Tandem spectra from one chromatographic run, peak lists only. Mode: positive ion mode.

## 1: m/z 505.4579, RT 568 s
205.1593 (2)
225.1235 (2)
251.0496 (13)
255.1402 (2)
260.1613 (2)
290.2790 (2)
321.1262 (2)
336.2419 (2)
377.1916 (5)
379.2186 (5)
380.2244 (2)
484.4801 (2)
492.2985 (2)
502.3716 (2)
503.3333 (3)
503.4550 (2)
503.5543 (2)
505.4587 (100)

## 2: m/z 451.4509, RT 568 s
167.9941 (14)
178.1209 (15)
201.1510 (20)
203.0996 (15)
218.1560 (14)
219.2116 (17)
228.1875 (15)
229.1992 (20)
254.2422 (14)
266.0974 (14)
282.2771 (34)
339.1770 (16)
339.2256 (20)
352.2169 (15)
368.2577 (100)
369.2588 (67)
376.2172 (22)
388.2957 (19)

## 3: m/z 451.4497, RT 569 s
167.9956 (21)
213.0430 (23)
213.1686 (20)
214.9852 (20)
217.1090 (26)
268.1848 (25)
282.2832 (24)
310.3083 (20)
331.3042 (23)
352.2329 (19)
367.3256 (20)
368.2621 (100)
368.3936 (21)
369.2642 (80)
370.2617 (36)
370.3311 (23)
434.3328 (22)
434.3948 (32)

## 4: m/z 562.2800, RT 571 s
189.1278 (3)
231.1752 (3)
233.1536 (5)
247.2054 (100)
248.2089 (20)
282.2792 (4)
310.3097 (5)
339.2309 (3)
356.1140 (14)
395.2941 (8)
506.2176 (5)
562.2800 (17)

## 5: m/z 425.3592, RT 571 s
167.9967 (2)
191.1446 (2)
233.1514 (2)
235.1486 (2)
243.1034 (3)
260.0334 (3)
304.9697 (2)
314.1869 (12)
316.0819 (10)
352.3893 (2)
355.2295 (5)
370.2467 (2)
370.2722 (2)
372.1466 (8)
380.2670 (2)
423.3316 (2)
423.3811 (3)
425.3608 (100)

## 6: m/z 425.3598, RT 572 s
181.0531 (3)
187.1051 (4)
187.1597 (3)
191.1416 (5)
194.0165 (3)
199.0258 (3)
241.1979 (3)
248.0303 (3)
260.0217 (5)
266.0481 (4)
314.1925 (9)
315.1885 (6)
316.0811 (7)
352.3935 (5)
366.3017 (2)
370.2372 (3)
423.3960 (4)
425.3593 (100)

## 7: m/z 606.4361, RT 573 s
189.1264 (4)
192.0634 (4)
217.1270 (6)
235.1321 (5)
258.1493 (7)
276.1586 (41)
277.1628 (5)
304.1530 (21)
322.1649 (100)
323.1664 (18)
388.2853 (7)
434.2892 (29)
435.2903 (5)
494.3106 (5)
495.3098 (3)
546.4172 (8)
547.4131 (3)
606.4328 (18)

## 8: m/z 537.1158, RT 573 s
286.0693 (3)
314.0661 (25)
315.0674 (7)
370.1289 (100)
371.1319 (25)
372.1305 (8)

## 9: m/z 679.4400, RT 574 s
193.0870 (13)
209.0754 (9)
221.0839 (13)
237.0790 (12)
239.0905 (58)
240.0970 (18)
257.1061 (11)
338.3412 (20)
339.3340 (14)
507.2916 (13)
567.3179 (12)
617.4103 (9)
619.4132 (27)
662.6049 (11)
676.4661 (18)
677.4265 (49)
677.4971 (47)
679.4368 (100)

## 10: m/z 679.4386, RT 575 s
193.0866 (9)
219.0676 (8)
221.0813 (14)
237.0777 (13)
239.0932 (48)
240.0945 (8)
257.1013 (25)
339.3285 (23)
370.2293 (6)
507.2946 (9)
568.3160 (6)
617.3967 (7)
619.4163 (25)
620.4193 (10)
662.6002 (12)
677.4200 (39)
677.4965 (35)
679.4399 (100)

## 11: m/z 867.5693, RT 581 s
184.0361 (25)
193.0992 (26)
207.0241 (8)
231.0514 (10)
248.0305 (41)
249.0618 (44)
266.0404 (36)
273.0639 (22)
284.0531 (58)
285.0541 (7)
291.0741 (100)
292.0753 (12)
309.0819 (41)
327.0951 (39)
328.1035 (7)
366.3727 (9)
416.1835 (7)
472.2349 (10)

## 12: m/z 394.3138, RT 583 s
167.9933 (8)
168.0214 (6)
170.1505 (5)
197.0808 (5)
198.1823 (6)
209.1904 (7)
210.1761 (6)
212.2049 (6)
219.2180 (13)
226.2254 (6)
232.1162 (5)
256.2189 (6)
294.2825 (9)
310.2197 (5)
310.3085 (34)
344.2153 (5)
392.2988 (16)
392.3908 (100)

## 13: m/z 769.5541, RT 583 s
184.0725 (31)
260.1632 (11)
288.1588 (30)
306.1675 (19)
307.1719 (16)
316.1567 (16)
333.1576 (8)
334.1632 (100)
336.1722 (10)
350.1653 (9)
352.1753 (87)
353.1781 (14)
408.2407 (15)
421.2556 (14)
577.5206 (11)
578.5195 (11)
631.5588 (9)
714.4985 (9)

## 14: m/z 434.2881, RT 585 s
181.0890 (17)
193.0985 (25)
206.0220 (100)
207.2088 (16)
220.1445 (18)
228.9999 (21)
231.0537 (41)
247.0117 (17)
248.0359 (65)
249.0698 (50)
273.0665 (28)
284.0516 (67)
291.0716 (25)
299.2583 (51)
300.2610 (26)
360.1346 (16)
382.2023 (18)
432.3940 (20)

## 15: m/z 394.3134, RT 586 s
193.1974 (6)
195.1771 (8)
196.1765 (5)
198.1852 (7)
205.1982 (5)
226.1250 (7)
226.2573 (4)
237.2171 (5)
240.2321 (5)
252.2336 (7)
275.2730 (15)
280.2662 (6)
293.2830 (5)
308.3040 (4)
310.3112 (36)
311.3151 (11)
329.0499 (4)
392.3894 (100)

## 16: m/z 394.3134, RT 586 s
168.0027 (10)
192.1849 (4)
203.1775 (4)
205.1984 (5)
212.1967 (7)
215.1496 (4)
223.2058 (5)
252.2314 (8)
268.2610 (5)
275.2841 (5)
284.2458 (4)
293.2823 (11)
301.0441 (4)
305.2301 (8)
310.3116 (14)
311.3130 (15)
392.2099 (9)
392.3878 (100)

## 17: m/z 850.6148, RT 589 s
212.1639 (7)
222.1491 (7)
240.1593 (41)
241.1610 (7)
258.1707 (16)
276.1815 (12)
308.2900 (6)
387.2268 (4)
415.2248 (14)
433.2436 (6)
479.3090 (4)
497.3209 (100)
498.3236 (26)
499.3251 (4)
515.3278 (16)
791.5806 (5)
792.5858 (5)
808.0089 (7)

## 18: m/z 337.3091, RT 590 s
167.9908 (5)
187.1220 (5)
200.1937 (3)
209.1943 (4)
224.1326 (11)
225.1295 (4)
256.2630 (100)
257.2663 (17)
257.9971 (5)
262.1398 (3)
263.2362 (4)
296.3329 (4)

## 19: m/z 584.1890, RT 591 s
163.0388 (4)
185.0941 (6)
186.1003 (8)
245.1123 (38)
246.1167 (9)
282.1943 (13)
283.1943 (6)
335.1230 (42)
336.1312 (8)
417.2042 (100)
418.2069 (35)
419.2012 (11)
566.4537 (15)
566.4883 (8)
567.4589 (22)
569.4571 (5)
581.3836 (5)
582.3810 (5)

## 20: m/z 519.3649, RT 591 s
167.9933 (12)
209.0794 (7)
251.0481 (20)
261.2236 (9)
307.1111 (39)
308.1118 (18)
350.2759 (8)
351.1772 (8)
351.2972 (15)
363.1731 (29)
377.1933 (9)
407.2403 (40)
408.2353 (8)
409.2716 (7)
489.4462 (8)
516.4758 (7)
517.4669 (7)
519.3626 (100)

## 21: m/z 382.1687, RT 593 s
165.9796 (3)
199.9652 (100)
200.9681 (10)
201.9614 (10)
284.2947 (7)
298.3095 (54)
299.3134 (18)
380.3878 (9)

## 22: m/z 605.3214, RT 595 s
168.0168 (15)
170.9680 (51)
172.9664 (31)
177.0896 (18)
177.1320 (13)
179.1099 (16)
181.0441 (100)
195.1159 (14)
209.0954 (14)
213.0174 (63)
220.0948 (23)
263.2508 (17)
309.2764 (14)
340.0866 (17)
476.2702 (13)
602.4401 (37)
602.5368 (19)
603.4494 (47)

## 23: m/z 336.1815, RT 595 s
168.0008 (28)
219.2168 (10)
224.1252 (10)
256.2636 (100)
256.3133 (6)
260.1674 (9)
279.1356 (8)
291.1954 (7)
334.3181 (20)
336.1819 (6)

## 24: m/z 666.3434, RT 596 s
189.1249 (6)
307.1754 (4)
337.2151 (4)
351.2678 (100)
352.2725 (25)
356.1159 (13)
499.3639 (5)
500.3605 (4)
610.2814 (5)
664.4818 (4)
666.3401 (26)

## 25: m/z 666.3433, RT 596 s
237.2180 (4)
247.2069 (5)
267.1320 (3)
316.0875 (3)
337.2176 (7)
351.2686 (100)
352.2731 (26)
353.2769 (7)
356.1154 (10)
396.2306 (5)
499.3543 (7)
509.4542 (5)
510.4475 (4)
552.3448 (4)
610.2844 (12)
663.4515 (4)
664.4520 (7)
666.3444 (46)

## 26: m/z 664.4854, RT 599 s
193.1938 (8)
202.1704 (7)
238.0985 (7)
285.2430 (10)
351.2650 (79)
351.3047 (8)
352.2713 (7)
356.1085 (11)
485.3415 (8)
485.3735 (7)
508.3687 (38)
509.3614 (13)
509.4574 (100)
510.4554 (25)
510.5833 (7)
521.4501 (8)
552.3522 (18)
662.4337 (10)

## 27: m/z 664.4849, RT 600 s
170.1094 (6)
191.1447 (6)
252.1145 (8)
262.1421 (6)
351.2675 (30)
352.2750 (14)
393.2737 (6)
440.2198 (9)
485.3717 (7)
495.2671 (10)
508.3595 (13)
509.3531 (6)
509.4571 (100)
510.4608 (48)
511.4566 (6)
552.3575 (18)
553.3561 (10)
584.3081 (6)

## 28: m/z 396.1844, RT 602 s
165.9806 (3)
166.9885 (3)
199.9654 (100)
200.9670 (9)
260.1989 (4)
394.3465 (50)

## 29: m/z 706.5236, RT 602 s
215.1654 (13)
282.2837 (9)
366.2310 (10)
411.3589 (7)
423.3660 (24)
424.3697 (12)
550.4098 (16)
563.4995 (32)
564.5067 (10)
591.5428 (10)
594.4001 (12)
648.6212 (7)
666.6317 (13)
684.6448 (37)
685.6432 (21)
686.6499 (10)
704.5112 (11)
706.5219 (100)

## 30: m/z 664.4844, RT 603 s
278.1363 (7)
334.2016 (7)
354.0942 (5)
380.2078 (9)
381.2126 (5)
439.2101 (6)
440.2291 (9)
492.3317 (8)
493.3279 (7)
509.4547 (100)
510.3484 (4)
510.4558 (36)
511.4594 (6)
548.3953 (4)
552.3522 (62)
553.3577 (15)
662.4998 (12)
664.4813 (74)

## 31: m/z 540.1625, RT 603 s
204.1516 (4)
230.0969 (3)
258.1147 (3)
264.1005 (3)
267.0589 (4)
270.1143 (6)
275.0740 (3)
275.2602 (3)
282.2760 (3)
283.2866 (5)
286.2334 (3)
291.0980 (100)
292.1011 (17)
341.2059 (4)
373.1760 (65)
374.1776 (28)
375.1811 (6)
456.2735 (3)

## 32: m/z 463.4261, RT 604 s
205.1914 (3)
217.1213 (3)
223.0556 (3)
245.1994 (3)
256.2635 (96)
257.2654 (10)
338.3396 (100)
339.3458 (39)
400.3012 (4)
417.1623 (3)

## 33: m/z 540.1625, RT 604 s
183.1339 (5)
207.0016 (7)
257.1116 (6)
274.0728 (6)
282.2830 (16)
291.0996 (100)
291.2440 (6)
292.0979 (30)
335.1350 (6)
341.2059 (9)
369.3055 (11)
373.1757 (76)
373.3203 (5)
374.1812 (20)
375.1729 (6)
464.4750 (5)
537.5184 (11)
537.5720 (6)

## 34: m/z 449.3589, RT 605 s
170.9908 (11)
214.0014 (10)
221.1167 (12)
224.1182 (18)
227.0489 (12)
234.2023 (10)
294.2798 (15)
337.2360 (18)
354.2814 (12)
357.0550 (10)
390.3645 (11)
428.4205 (10)
429.4230 (25)
446.4407 (19)
446.4687 (13)
447.2952 (47)
447.4348 (11)
449.3628 (100)

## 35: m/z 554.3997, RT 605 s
191.1433 (19)
191.1783 (2)
192.1441 (3)
193.1465 (2)
225.0409 (1)
227.0252 (1)
230.1540 (1)
242.1372 (1)
282.2082 (2)
282.2904 (1)
311.1933 (1)
390.0203 (2)
457.4506 (2)
472.3182 (9)
539.5382 (1)
551.6266 (4)
552.5466 (3)
554.3987 (100)

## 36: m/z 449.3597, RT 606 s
167.9997 (8)
178.0900 (10)
185.1358 (7)
219.2126 (8)
224.1465 (21)
225.0396 (7)
250.2473 (8)
267.1723 (11)
279.2072 (7)
285.0107 (7)
337.2292 (7)
339.2502 (7)
389.2779 (8)
428.4212 (8)
429.4258 (17)
447.2946 (16)
447.3355 (10)
449.3630 (100)

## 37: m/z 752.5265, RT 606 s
186.0759 (2)
222.0308 (3)
323.1870 (3)
362.1607 (2)
510.3061 (11)
511.3034 (5)
524.2399 (2)
524.3232 (5)
525.3276 (2)
528.2004 (3)
534.4419 (3)
563.4946 (6)
578.5308 (3)
717.4570 (3)
749.3471 (2)
749.4767 (12)
750.4802 (6)
752.5270 (100)

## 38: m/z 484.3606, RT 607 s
201.1603 (11)
205.1073 (11)
207.1167 (49)
209.1254 (11)
220.1124 (100)
230.1967 (12)
241.1077 (14)
246.2510 (19)
275.2690 (12)
315.0106 (12)
385.2450 (14)
410.3321 (11)
419.3999 (15)
441.4335 (12)
454.4007 (11)
464.3913 (42)
465.3864 (18)
482.4674 (24)

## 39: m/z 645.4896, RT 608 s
177.0896 (100)
178.0915 (17)
193.1186 (62)
209.1503 (10)
265.1781 (56)
266.1792 (16)
286.1435 (37)
309.2034 (32)
325.2352 (8)
332.2170 (8)
337.2363 (54)
338.2398 (10)
353.2684 (7)
378.2240 (29)
406.2222 (16)
469.3538 (33)
470.3507 (15)
536.3589 (10)

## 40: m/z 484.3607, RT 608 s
168.0097 (23)
205.0960 (13)
207.1145 (100)
220.1115 (18)
227.0404 (13)
231.1999 (18)
311.1836 (14)
314.2471 (15)
358.3438 (16)
389.1716 (13)
398.4214 (17)
401.2744 (19)
403.3882 (13)
430.3061 (16)
465.4152 (22)
481.2543 (16)
482.3535 (18)
482.4812 (14)

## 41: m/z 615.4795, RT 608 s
177.0883 (100)
178.0898 (9)
191.0995 (5)
193.1203 (81)
194.1225 (11)
207.1354 (8)
209.1520 (5)
241.0658 (4)
265.1771 (8)
309.2024 (39)
310.2109 (4)
337.2338 (68)
338.2355 (16)
353.2690 (10)
469.3477 (24)
470.3525 (14)
497.3793 (9)
613.5291 (4)

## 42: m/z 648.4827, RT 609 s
177.0866 (80)
178.0906 (14)
190.1274 (33)
193.1190 (42)
226.1181 (23)
265.1775 (19)
286.1438 (100)
304.1589 (18)
309.2044 (14)
322.1638 (16)
337.2332 (67)
378.2261 (61)
379.2318 (29)
406.2190 (22)
434.2880 (17)
469.3458 (14)
509.4540 (49)
648.4874 (19)

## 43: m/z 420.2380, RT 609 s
167.9906 (56)
168.9980 (17)
169.0154 (16)
169.9934 (12)
171.1414 (14)
185.2222 (16)
210.0083 (12)
219.9531 (16)
250.1541 (10)
255.2050 (17)
256.2591 (25)
320.2255 (10)
339.1908 (13)
360.2903 (12)
398.1933 (10)
404.1779 (13)
418.2281 (15)
420.2404 (100)

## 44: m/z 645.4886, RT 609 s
177.0877 (100)
178.0935 (20)
190.1258 (12)
193.1214 (34)
263.1262 (15)
265.1787 (37)
266.1744 (12)
286.1442 (67)
304.1534 (32)
309.2030 (48)
337.2361 (61)
350.1665 (18)
378.2303 (48)
406.2221 (21)
407.2240 (17)
434.2821 (11)
469.3437 (22)
490.3543 (19)

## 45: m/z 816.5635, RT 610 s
184.0764 (6)
237.1118 (4)
238.1160 (3)
263.0908 (4)
265.1042 (6)
281.1016 (16)
283.1153 (19)
284.1236 (6)
290.1717 (3)
334.1635 (3)
362.1583 (7)
364.1711 (4)
754.5237 (4)
756.5438 (13)
757.5514 (5)
814.4475 (4)
814.5534 (10)
816.5568 (100)

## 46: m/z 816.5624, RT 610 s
237.1108 (4)
247.0978 (5)
265.1053 (4)
281.1054 (6)
283.1198 (21)
299.1618 (3)
338.1534 (4)
345.1478 (3)
357.1640 (3)
362.1593 (8)
364.1594 (5)
381.1707 (3)
756.5262 (8)
756.5604 (8)
757.5351 (5)
760.5373 (4)
814.5504 (20)
816.5583 (100)

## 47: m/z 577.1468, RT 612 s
187.1127 (26)
188.1165 (4)
215.1781 (6)
229.1597 (5)
243.1747 (27)
244.1768 (4)
261.1287 (8)
340.0818 (4)
354.0965 (17)
355.1034 (4)
382.1650 (6)
410.1609 (100)
411.1650 (24)
412.1580 (12)
577.1466 (10)

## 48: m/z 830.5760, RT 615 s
295.1143 (3)
317.1369 (2)
332.1463 (3)
334.1652 (9)
335.1614 (3)
353.1812 (3)
407.2398 (2)
768.5610 (3)
769.5366 (3)
770.5493 (6)
771.5458 (9)
826.4294 (3)
826.5116 (2)
827.4522 (3)
827.6021 (5)
828.4534 (9)
828.5618 (11)
830.5726 (100)

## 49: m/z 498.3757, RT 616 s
169.0410 (17)
207.1168 (100)
208.1180 (42)
208.1415 (24)
237.1099 (12)
239.0903 (24)
263.1286 (17)
268.2608 (13)
316.3167 (13)
353.3239 (12)
382.0980 (14)
413.4105 (30)
414.4111 (22)
431.4272 (15)
466.3794 (17)
480.4177 (12)
481.1708 (18)
496.3441 (13)

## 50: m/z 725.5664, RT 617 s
220.1341 (9)
230.1147 (17)
237.0761 (12)
244.1355 (20)
248.1324 (12)
276.1262 (14)
290.1394 (51)
294.1333 (100)
295.1369 (12)
312.1492 (15)
318.1335 (14)
336.1463 (20)
358.2314 (10)
554.4087 (9)
560.2626 (10)
706.6416 (13)
707.6343 (8)
723.5757 (9)

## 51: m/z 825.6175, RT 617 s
260.1667 (6)
288.1576 (9)
289.1606 (5)
295.1170 (8)
304.1544 (10)
306.1721 (9)
316.1524 (7)
332.1497 (19)
333.1473 (6)
334.1652 (100)
335.1718 (20)
350.1575 (9)
352.1736 (45)
353.1781 (12)
480.3262 (5)
645.4911 (7)
770.5502 (6)
823.5757 (9)

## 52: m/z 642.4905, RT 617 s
184.0609 (16)
193.0506 (28)
195.1479 (10)
202.0750 (21)
202.1704 (11)
211.0604 (70)
213.0774 (51)
215.0455 (17)
229.0707 (100)
230.0723 (18)
253.2052 (11)
268.1894 (25)
296.1863 (25)
314.1897 (14)
364.3562 (12)
398.3263 (25)
556.4645 (13)
640.5762 (10)

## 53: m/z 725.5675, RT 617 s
220.1333 (8)
244.1279 (10)
247.1572 (8)
248.1294 (25)
266.1370 (8)
290.1381 (22)
291.1424 (8)
294.1329 (100)
295.1363 (18)
312.1461 (13)
391.2848 (7)
442.2746 (8)
559.2928 (7)
560.2659 (32)
561.2665 (7)
706.6288 (7)
707.6288 (10)
722.5262 (7)

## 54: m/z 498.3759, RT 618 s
190.0820 (4)
193.1020 (4)
196.1232 (4)
207.1171 (100)
208.1170 (15)
212.2353 (5)
223.1213 (7)
239.2046 (5)
241.1009 (12)
264.0860 (5)
282.0290 (4)
290.2925 (4)
301.2839 (5)
315.3065 (5)
332.2403 (4)
378.0047 (5)
495.2353 (5)
496.3943 (9)

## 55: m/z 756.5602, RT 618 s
184.0746 (100)
185.0773 (14)
186.0760 (25)
204.0869 (28)
205.0901 (7)
213.1670 (4)
217.2001 (4)
306.1617 (4)
368.2347 (4)
485.3043 (5)
496.3179 (4)
502.2363 (4)
563.4918 (5)
615.5311 (11)
623.2357 (4)
638.8615 (4)
754.5808 (5)
754.6116 (4)

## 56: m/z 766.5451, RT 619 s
186.0702 (1)
226.0663 (1)
248.1231 (1)
284.1115 (1)
372.2663 (1)
373.2718 (1)
394.4082 (1)
524.3184 (16)
525.3249 (6)
525.4229 (1)
525.4647 (1)
526.3265 (2)
526.3539 (2)
575.5089 (1)
577.5189 (2)
578.5210 (1)
766.5427 (100)

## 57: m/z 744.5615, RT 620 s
186.0760 (46)
187.0804 (5)
204.0868 (100)
205.0893 (12)

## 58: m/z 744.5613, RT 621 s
186.0767 (42)
187.0797 (4)
204.0870 (100)
205.0906 (7)

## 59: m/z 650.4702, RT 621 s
213.0765 (46)
231.0872 (8)
232.0956 (7)
305.1673 (10)
307.1691 (6)
423.1980 (11)
425.2117 (8)
477.3140 (20)
509.4537 (25)
535.3228 (33)
536.3350 (14)
537.3392 (37)
538.3478 (10)
589.4446 (57)
590.4422 (23)
647.4520 (63)
648.4503 (56)
650.4653 (100)

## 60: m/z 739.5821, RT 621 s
186.0756 (10)
204.0863 (25)
216.1425 (6)
234.1510 (7)
244.1314 (16)
262.1411 (6)
263.1413 (6)
280.1561 (7)
288.1248 (21)
290.1405 (30)
291.1482 (6)
306.1333 (30)
308.1490 (100)
309.1521 (28)
366.1543 (6)
599.5024 (6)
640.5310 (7)
737.4918 (6)

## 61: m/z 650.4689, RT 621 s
195.0714 (14)
213.0749 (47)
214.0774 (9)
286.1436 (12)
365.1930 (11)
425.2149 (9)
477.3145 (24)
478.3177 (14)
509.4527 (12)
535.3215 (29)
536.3263 (20)
537.3396 (32)
538.3357 (12)
589.4435 (77)
590.4482 (32)
647.4458 (45)
648.4517 (40)
650.4685 (100)

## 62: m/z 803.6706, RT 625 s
228.1843 (4)
309.2758 (4)
330.2848 (3)
375.1429 (3)
376.2543 (3)
389.1988 (3)
397.1404 (3)
398.3864 (3)
553.5045 (4)
650.4916 (3)
658.4231 (3)
744.5259 (4)
748.5201 (4)
767.6000 (3)
801.5746 (3)
801.6086 (3)
801.6526 (4)
803.6722 (100)

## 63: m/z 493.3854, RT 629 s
207.1185 (3)
223.1265 (5)
241.0908 (5)
251.1285 (5)
269.1388 (14)
312.2616 (6)
326.2855 (4)
336.1232 (3)
381.2597 (100)
382.2593 (6)
384.2595 (4)
473.4514 (3)
491.4607 (5)
493.3837 (57)

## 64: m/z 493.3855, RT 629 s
223.1273 (5)
239.1148 (3)
269.1358 (49)
269.1725 (3)
365.1734 (5)
381.2581 (100)
382.2605 (26)
382.3196 (4)
383.2623 (6)
385.3441 (3)
408.4092 (4)
441.8023 (4)
493.3859 (92)

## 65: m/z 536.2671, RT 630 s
181.1033 (7)
197.1367 (6)
209.1368 (5)
225.1360 (4)
261.2175 (7)
267.2162 (9)
277.2000 (11)
281.2940 (4)
282.2811 (8)
283.2811 (4)
295.2099 (100)
296.2095 (15)
313.2175 (14)
314.2212 (6)
335.2949 (5)
369.2812 (26)
370.2862 (11)
534.4916 (4)

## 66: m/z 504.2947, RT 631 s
167.9926 (100)
169.9906 (9)
171.9906 (7)
191.1824 (8)
199.1680 (9)
203.1825 (7)
221.1897 (8)
242.2800 (8)
245.2237 (18)
263.2307 (10)
284.2921 (8)
304.2707 (8)
309.1419 (8)
414.3708 (16)
457.4826 (7)
501.4698 (7)
501.5197 (8)
502.5513 (10)

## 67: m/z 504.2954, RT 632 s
167.9947 (100)
168.9958 (23)
169.9905 (15)
175.1544 (6)
177.1698 (6)
180.1467 (6)
212.1759 (8)
229.1611 (7)
245.2246 (21)
263.2364 (9)
268.2920 (6)
275.0403 (8)
284.2900 (8)
414.3676 (11)
457.2887 (9)
501.4869 (8)
501.5208 (8)
502.4893 (9)

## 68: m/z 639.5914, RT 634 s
191.1762 (20)
201.1880 (16)
209.1893 (16)
221.0473 (11)
235.1008 (15)
235.1661 (13)
264.1252 (18)
327.0806 (27)
328.0817 (16)
374.2679 (11)
399.2398 (11)
453.2174 (100)
454.2345 (21)
513.4706 (11)
579.3628 (81)
580.3706 (26)
581.3577 (17)
636.5244 (13)

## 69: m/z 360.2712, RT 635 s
176.0513 (1)
188.8936 (1)
204.0805 (1)
263.0221 (1)
268.2934 (1)
342.3111 (1)
358.1432 (1)
358.2259 (1)
358.2750 (1)
360.2715 (100)

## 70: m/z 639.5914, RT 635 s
181.1182 (23)
183.1707 (35)
191.1771 (42)
201.1835 (65)
202.1895 (26)
223.0616 (24)
223.0955 (19)
227.2484 (24)
285.0974 (24)
303.3014 (22)
314.2016 (29)
327.0775 (53)
328.2267 (20)
384.3317 (23)
453.2137 (73)
454.2275 (50)
579.3591 (100)
580.3541 (51)

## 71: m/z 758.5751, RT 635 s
184.0740 (18)
186.0761 (39)
187.0787 (4)
204.0870 (100)
205.0892 (11)

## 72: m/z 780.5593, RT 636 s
184.0741 (3)
184.1362 (1)
260.1190 (1)
347.1142 (1)
491.4384 (1)
524.3222 (10)
525.3223 (2)
526.3279 (2)
538.3340 (5)
539.3367 (2)
575.4224 (2)
576.5103 (1)
605.5258 (1)
722.4655 (1)
776.5883 (1)
777.5861 (1)
778.5235 (1)
780.5583 (100)

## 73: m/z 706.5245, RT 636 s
177.0881 (10)
265.1761 (5)
336.2135 (9)
356.0666 (6)
377.3147 (19)
392.2719 (8)
436.2701 (6)
438.2841 (12)
492.3251 (8)
548.3987 (7)
550.4054 (25)
551.4086 (9)
591.5248 (8)
594.4048 (28)
595.4034 (9)
703.5818 (22)
704.5898 (31)
706.5242 (100)

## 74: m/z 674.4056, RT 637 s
167.9939 (100)
169.9906 (30)
177.0896 (52)
185.1322 (14)
191.1787 (13)
193.1195 (21)
258.0440 (12)
265.1808 (23)
276.0567 (25)
282.2786 (15)
299.2502 (11)
337.2359 (46)
338.2299 (10)
497.3736 (11)
535.4667 (53)
575.5003 (31)
576.5070 (12)
672.5067 (12)

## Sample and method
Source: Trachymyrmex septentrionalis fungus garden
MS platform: maXis
Sample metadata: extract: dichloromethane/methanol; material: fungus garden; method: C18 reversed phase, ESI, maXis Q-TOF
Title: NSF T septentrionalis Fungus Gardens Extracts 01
